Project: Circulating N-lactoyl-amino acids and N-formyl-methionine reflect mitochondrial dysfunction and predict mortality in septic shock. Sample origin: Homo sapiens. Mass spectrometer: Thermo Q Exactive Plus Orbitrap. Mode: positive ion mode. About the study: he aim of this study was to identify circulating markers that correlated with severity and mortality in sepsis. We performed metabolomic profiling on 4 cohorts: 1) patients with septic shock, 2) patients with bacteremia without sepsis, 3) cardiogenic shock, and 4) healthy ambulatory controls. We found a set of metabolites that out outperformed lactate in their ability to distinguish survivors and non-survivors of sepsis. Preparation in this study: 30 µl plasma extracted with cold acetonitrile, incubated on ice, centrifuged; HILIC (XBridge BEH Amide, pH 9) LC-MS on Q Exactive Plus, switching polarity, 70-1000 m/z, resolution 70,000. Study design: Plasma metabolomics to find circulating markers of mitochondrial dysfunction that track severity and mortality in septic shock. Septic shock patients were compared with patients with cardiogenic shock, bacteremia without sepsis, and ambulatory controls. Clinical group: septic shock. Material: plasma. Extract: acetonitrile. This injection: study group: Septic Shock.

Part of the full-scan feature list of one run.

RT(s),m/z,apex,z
817,85.029,4.7e4,-
818,180.087,9.8e4,-
820,176.962,2.0e5,-
820,122.060,4.8e4,-
821,214.090,2.7e5,-
824,135.081,2.0e5,1
824,276.921,7.0e4,-
825,137.133,4.7e4,-
828,88.058,1.0e5,-
830,144.066,7.1e4,-
832,224.965,1.1e5,-
833,90.055,8.3e4,-
833,290.906,7.8e4,-
833,286.968,4.7e4,-
837,209.990,1.1e5,1
837,188.092,4.5e4,-
838,254.975,3.4e5,-
838,106.069,6.7e4,-
838,256.973,5.0e4,-
841,274.932,1.3e5,-
842,208.991,1.1e6,1
842,161.024,4.3e5,-
842,168.998,9.4e4,-
842,96.995,6.0e4,-
844,84.045,3.8e5,-
844,316.979,6.2e4,-
844,317.943,4.2e4,-
846,317.172,7.7e4,-
847,318.939,1.8e5,1
847,199.009,1.5e5,-
847,295.191,1.5e5,-
847,313.983,1.5e5,1
847,240.000,1.3e5,1
847,174.973,1.1e5,-
847,240.998,9.8e4,-
847,382.200,8.2e4,-
847,167.037,8.1e4,-
847,124.039,6.9e4,-
847,247.040,6.1e4,-
847,501.199,6.0e4,-
847,340.248,5.8e4,-
847,333.146,5.2e4,-
847,312.987,4.2e4,-
849,231.066,3.8e5,1
849,191.074,3.1e5,1
849,189.058,2.8e5,1
849,165.022,1.1e5,-
849,478.197,8.8e4,-
849,101.060,4.7e4,-
851,194.118,4.2e5,1
851,134.118,9.2e4,-
851,245.024,7.3e4,-
851,338.163,7.1e4,-
851,100.051,4.8e4,-
851,159.970,4.5e4,-
853,229.051,5.4e5,1
853,199.001,1.7e5,-
853,259.061,1.0e5,-
853,157.975,9.8e4,-
853,126.066,9.3e4,-
853,185.081,8.5e4,-
853,299.258,8.1e4,-
853,175.985,7.2e4,-
853,200.997,7.2e4,-
853,409.200,6.2e4,-
853,155.974,6.1e4,-
853,197.989,5.7e4,-
853,202.108,5.1e4,-
854,172.133,1.4e5,-
854,217.107,9.0e4,-
854,223.064,6.1e4,-
854,109.101,6.1e4,-
854,155.107,4.3e4,-
855,108.056,7.3e4,-
855,186.149,6.1e4,-
855,192.088,5.0e4,-
855,95.086,4.4e4,-
857,137.071,4.4e5,1
857,120.056,2.9e5,-
857,122.072,2.5e5,-
857,339.264,2.3e5,-
857,316.189,2.2e5,-
857,327.008,1.7e5,-
857,329.005,1.6e5,-
857,214.180,1.5e5,-
857,200.165,1.1e5,-
857,294.207,8.4e4,-
857,220.133,7.7e4,-
857,173.082,7.6e4,-
857,149.082,7.6e4,-
857,354.285,6.0e4,-
857,332.162,5.9e4,-
857,98.984,4.7e4,-
857,159.067,4.6e4,-
857,331.002,4.5e4,-
858,228.196,3.4e5,1
858,174.078,1.0e5,-
858,399.251,8.4e4,-
858,362.151,8.1e4,-
858,143.118,7.5e4,-
